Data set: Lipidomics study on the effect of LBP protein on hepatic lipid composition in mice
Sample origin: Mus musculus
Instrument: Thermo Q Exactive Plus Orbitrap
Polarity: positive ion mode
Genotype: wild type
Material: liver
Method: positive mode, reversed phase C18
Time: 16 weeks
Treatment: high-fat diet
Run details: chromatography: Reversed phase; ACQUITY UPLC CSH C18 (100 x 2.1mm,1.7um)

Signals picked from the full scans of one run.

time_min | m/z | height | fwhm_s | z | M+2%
8.87 | 662.5036 | 1.7e5 | 7 | - | -
8.87 | 810.5322 | 1.4e5 | 5 | - | -
8.87 | 356.9105 | 1.3e5 | 10 | - | -
8.87 | 341.2333 | 1.2e5 | 7 | - | -
8.87 | 390.3228 | 1.1e5 | 11 | - | -
8.87 | 331.2852 | 1.1e5 | 12 | - | -
8.87 | 281.1758 | 1.0e5 | 10 | - | -
8.87 | 586.5430 | 9.9e4 | 10 | - | -
8.87 | 279.1963 | 9.4e4 | 11 | - | -
8.87 | 221.1545 | 8.9e4 | 10 | - | -
8.87 | 424.3652 | 8.8e4 | 8 | - | -
8.87 | 855.7444 | 8.5e4 | 10 | - | -
8.87 | 242.1218 | 8.0e4 | 10 | - | -
8.87 | 243.0204 | 8.0e4 | 8 | - | -
8.87 | 255.1600 | 7.6e4 | 11 | - | -
8.87 | 239.2015 | 7.6e4 | 10 | - | -
8.87 | 203.0922 | 7.1e4 | 8 | - | -
8.87 | 331.0035 | 6.8e4 | 8 | - | -
8.89 | 209.1335 | 2.7e5 | 5 | - | -
8.89 | 1673.0877 | 2.7e5 | 4 | - | -
8.89 | 436.3439 | 1.8e5 | 12 | - | -
8.89 | 546.4900 | 1.6e5 | 10 | - | -
8.89 | 438.3808 | 1.5e5 | 11 | - | -
8.89 | 209.3845 | 1.5e5 | 4 | - | -
8.89 | 447.3488 | 1.5e5 | 12 | - | -
8.89 | 253.2536 | 1.5e5 | 12 | - | -
8.89 | 235.1702 | 1.4e5 | 11 | - | -
8.89 | 209.1396 | 1.3e5 | 7 | - | -
8.89 | 432.2822 | 1.1e5 | 11 | - | -
8.89 | 452.3961 | 9.3e4 | 10 | - | -
8.89 | 492.4070 | 9.1e4 | 10 | - | -
8.89 | 281.2122 | 9.0e4 | 11 | - | -
8.89 | 225.2223 | 8.8e4 | 11 | - | -
8.89 | 366.1994 | 8.5e4 | 8 | - | -
8.89 | 257.1393 | 8.2e4 | 11 | - | -
8.89 | 241.1444 | 7.6e4 | 8 | - | -
8.89 | 211.0974 | 5.8e4 | 7 | - | -
8.91 | 792.5560 | 4.4e5 | 11 | - | -
8.91 | 902.4931 | 3.4e5 | 5 | - | -
8.91 | 874.4956 | 2.9e5 | 7 | 1 | -
8.91 | 714.5105 | 2.3e5 | 8 | - | -
8.91 | 890.4673 | 1.4e5 | 5 | - | -
8.91 | 912.4480 | 1.2e5 | 5 | - | -
8.91 | 970.4808 | 1.2e5 | 5 | - | -
8.91 | 978.4785 | 9.8e4 | 5 | - | -
8.91 | 307.1914 | 8.0e4 | 11 | - | -
8.91 | 350.8938 | 7.2e4 | 10 | - | -
8.94 | 413.2678 | 1.7e5 | 11 | - | -
8.94 | 304.8958 | 1.5e5 | 11 | - | -
8.96 | 577.5214 | 5.4e5 | 8 | 1 | -
8.96 | 897.7323 | 1.6e5 | 12 | - | -
8.96 | 330.2650 | 1.5e5 | 12 | - | -
8.96 | 287.2230 | 6.2e4 | 10 | - | -
8.98 | 300.1457 | 2.4e5 | 189 | - | -
8.98 | 285.2070 | 1.6e5 | 14 | - | -
8.98 | 300.2627 | 1.2e5 | 14 | - | -
9.03 | 793.5589 | 7.6e5 | 10 | 2 | -
9.03 | 583.3254 | 6.3e5 | 7 | - | -
9.03 | 1692.1194 | 6.1e5 | 8 | - | -
9.05 | 226.1516 | 8.5e5 | 7 | - | -
9.05 | 226.3960 | 7.3e5 | 7 | - | -
9.05 | 253.2169 | 6.7e5 | 12 | - | -
9.07 | 284.2957 | 4.3e5 | 13 | - | -
9.09 | 926.5200 | 7.8e5 | 10 | - | -
9.09 | 926.2707 | 6.4e5 | 5 | - | -
9.09 | 202.1494 | 6.0e5 | 6 | - | -
9.09 | 202.3946 | 5.9e5 | 6 | - | -
9.11 | 924.2726 | 8.6e5 | 5 | - | -
9.13 | 202.1437 | 8.0e5 | 8 | - | -
9.13 | 899.5612 | 4.3e5 | 5 | - | -
9.13 | 279.0942 | 3.5e5 | 5 | - | -
9.18 | 771.5170 | 6.5e5 | 5 | - | -
9.20 | 817.6229 | 8.7e5 | 9 | 1 | -
9.20 | 885.5510 | 8.3e5 | 6 | - | -
9.20 | 749.5373 | 5.4e5 | 5 | - | -
9.23 | 811.5393 | 6.7e5 | 6 | 2 | -
9.23 | 917.5427 | 5.6e5 | 8 | - | -
9.23 | 900.5044 | 5.4e5 | 9 | - | -
9.23 | 1592.0961 | 5.2e5 | 5 | - | -
9.23 | 799.5335 | 4.0e5 | 8 | - | -
9.23 | 329.2331 | 2.5e5 | 13 | - | -
9.25 | 786.0314 | 6.6e5 | 5 | - | -
9.25 | 820.0265 | 6.1e5 | 6 | - | -
9.25 | 878.5250 | 5.6e5 | 7 | - | -
9.25 | 858.4976 | 5.5e5 | 6 | - | -
9.25 | 286.2385 | 4.4e5 | 10 | - | -
9.25 | 850.4962 | 3.9e5 | 11 | - | -
9.26 | 398.7631 | 7.5e5 | 9 | - | -
9.26 | 842.5247 | 7.4e5 | 9 | 1 | -
9.26 | 916.5294 | 5.8e5 | 9 | - | -
9.29 | 838.5135 | 5.1e5 | 9 | - | -
9.29 | 865.5310 | 4.3e5 | 11 | - | -
9.29 | 355.2856 | 4.2e5 | 462 | - | -
9.31 | 794.0628 | 8.3e5 | 5 | 2 | -
9.31 | 856.5094 | 5.7e5 | 17 | - | -
9.33 | 727.5757 | 4.7e5 | 5 | - | -
9.33 | 690.5098 | 2.6e5 | 5 | - | -
9.33 | 942.5452 | 2.1e5 | 5 | - | -
9.33 | 891.5474 | 1.8e5 | 5 | - | -
9.33 | 271.1914 | 1.0e5 | 51 | - | -
9.35 | 311.2228 | 3.2e5 | 52 | - | -
9.35 | 828.6282 | 3.2e5 | 4 | - | -
9.35 | 868.5391 | 2.5e5 | 5 | - | -
9.35 | 1524.1050 | 2.2e5 | 7 | - | -
9.35 | 283.1915 | 1.7e5 | 50 | - | -
9.35 | 844.6408 | 1.5e5 | 5 | - | -
9.35 | 249.2224 | 1.1e5 | 36 | - | -
9.38 | 1480.0403 | 5.0e5 | 5 | - | -
9.38 | 1194.8214 | 4.7e5 | 5 | 1 | -
9.38 | 778.4768 | 3.8e5 | 5 | - | -
9.38 | 852.4762 | 3.6e5 | 5 | - | -
9.38 | 599.5063 | 3.2e5 | 7 | - | -
9.38 | 841.6458 | 2.6e5 | 5 | - | -
9.38 | 1199.7779 | 2.4e5 | 4 | 1 | -
9.38 | 1222.8479 | 1.8e5 | 5 | - | -
9.38 | 910.5547 | 1.4e5 | 8 | - | -
9.38 | 237.1859 | 1.3e5 | 50 | - | -
9.38 | 1216.7540 | 1.3e5 | 7 | - | -
9.38 | 307.1914 | 1.1e5 | 18 | - | -
9.38 | 432.2822 | 1.0e5 | 39 | - | -
9.38 | 282.2520 | 1.0e5 | 47 | - | -
9.38 | 228.2333 | 8.3e4 | 48 | - | -
9.38 | 324.2182 | 8.1e4 | 44 | - | -
9.40 | 353.2699 | 1.8e5 | 51 | - | -
9.40 | 526.4336 | 1.6e5 | 48 | - | -
9.40 | 436.3440 | 1.5e5 | 48 | - | -
9.40 | 241.1809 | 9.3e4 | 46 | - | -
9.40 | 228.2693 | 7.8e4 | 5 | - | -
9.40 | 227.1650 | 5.7e4 | 10 | - | -
9.42 | 299.2229 | 1.1e5 | 48 | - | -
9.42 | 452.3641 | 9.1e4 | 7 | - | -
9.42 | 540.5374 | 8.2e4 | 22 | - | -
9.42 | 371.2806 | 6.7e4 | 7 | - | -
9.45 | 512.4181 | 1.1e5 | 39 | - | -
9.45 | 247.1700 | 5.9e4 | 28 | - | -
9.47 | 720.5573 | 5.8e5 | 5 | 1 | -
9.47 | 878.4919 | 4.1e5 | 8 | 1 | 20
9.47 | 804.4937 | 3.6e5 | 5 | 1 | -
9.47 | 365.1067 | 3.6e5 | 24 | - | -
9.47 | 818.6098 | 2.9e5 | 7 | 1 | -
9.47 | 872.4767 | 2.6e5 | 7 | 1 | -
9.47 | 888.4486 | 1.9e5 | 7 | 1 | -
9.47 | 625.5220 | 1.8e5 | 4 | - | -
9.47 | 739.5752 | 1.5e5 | 6 | - | -
9.47 | 866.4658 | 1.3e5 | 6 | - | -
9.47 | 946.4802 | 1.3e5 | 8 | - | -
9.47 | 1554.0586 | 1.3e5 | 8 | - | -
9.47 | 947.4895 | 1.3e5 | 8 | - | -
9.47 | 853.6452 | 1.2e5 | 5 | - | -
9.47 | 283.2278 | 1.2e5 | 48 | - | -
9.47 | 513.8447 | 8.1e4 | 14 | - | -
9.47 | 265.0045 | 5.8e4 | 44 | - | -
9.47 | 415.2129 | 5.5e4 | 11 | - | -
9.49 | 881.7598 | 7.0e5 | 8 | 1 | 27
9.49 | 879.7451 | 6.3e5 | 7 | 1 | -
9.49 | 846.5442 | 6.2e5 | 7 | 1 | -
9.49 | 603.5379 | 5.2e5 | 7 | 1 | -
9.49 | 792.5836 | 4.7e5 | 6 | - | -
9.49 | 717.5937 | 4.4e5 | 7 | 1 | -
9.49 | 930.8485 | 3.8e5 | 8 | - | -
9.49 | 930.6104 | 3.4e5 | 6 | 1 | 22
9.49 | 897.7330 | 2.6e5 | 16 | 1 | -
9.49 | 905.7621 | 2.0e5 | 10 | - | -
9.49 | 895.7186 | 2.0e5 | 12 | 1 | -
9.49 | 653.5536 | 2.0e5 | 6 | - | -
9.49 | 877.7291 | 1.8e5 | 15 | - | -
9.49 | 853.7293 | 1.7e5 | 10 | 1 | -
9.49 | 908.7798 | 1.7e5 | 7 | - | -
9.49 | 775.5511 | 1.2e5 | 21 | - | -
9.49 | 855.7438 | 1.2e5 | 14 | 1 | -
9.49 | 496.4231 | 8.7e4 | 44 | - | -
9.49 | 756.5556 | 8.4e4 | 7 | - | -
9.49 | 613.5630 | 8.2e4 | 43 | - | -
9.49 | 267.1601 | 7.5e4 | 45 | - | -
9.49 | 351.2545 | 7.2e4 | 42 | - | -
9.49 | 610.5437 | 6.7e4 | 7 | - | -
9.49 | 519.4111 | 6.7e4 | 25 | - | -
9.49 | 614.1840 | 6.5e4 | 8 | - | -
9.49 | 307.2278 | 6.3e4 | 35 | - | -
9.51 | 933.5484 | 6.9e5 | 7 | 1 | 29
9.51 | 836.6072 | 4.4e5 | 11 | 1 | -
9.51 | 898.5575 | 3.7e5 | 7 | 1 | -
9.51 | 927.5303 | 2.7e5 | 7 | 1 | -
9.51 | 202.1438 | 2.4e5 | 7 | - | -
9.51 | 934.6403 | 2.4e5 | 6 | - | -
9.51 | 480.5526 | 1.8e5 | 7 | - | -
9.51 | 215.1288 | 1.7e5 | 50 | - | -
9.51 | 371.3170 | 1.4e5 | 51 | - | -
9.51 | 447.3493 | 1.2e5 | 47 | - | -
9.51 | 259.1550 | 9.6e4 | 46 | - | -
9.51 | 464.3758 | 9.4e4 | 26 | - | -
9.51 | 315.2542 | 9.4e4 | 37 | - | -
9.51 | 337.2750 | 8.8e4 | 43 | - | -
9.51 | 251.1652 | 7.6e4 | 44 | - | -
9.51 | 242.1218 | 7.5e4 | 43 | - | -
9.51 | 233.1546 | 6.9e4 | 43 | - | -
9.51 | 399.3275 | 5.7e4 | 24 | - | -
9.51 | 584.4762 | 5.4e4 | 18 | - | -
9.54 | 844.6392 | 1.7e5 | 4 | - | -
9.54 | 926.5203 | 1.5e5 | 7 | - | -
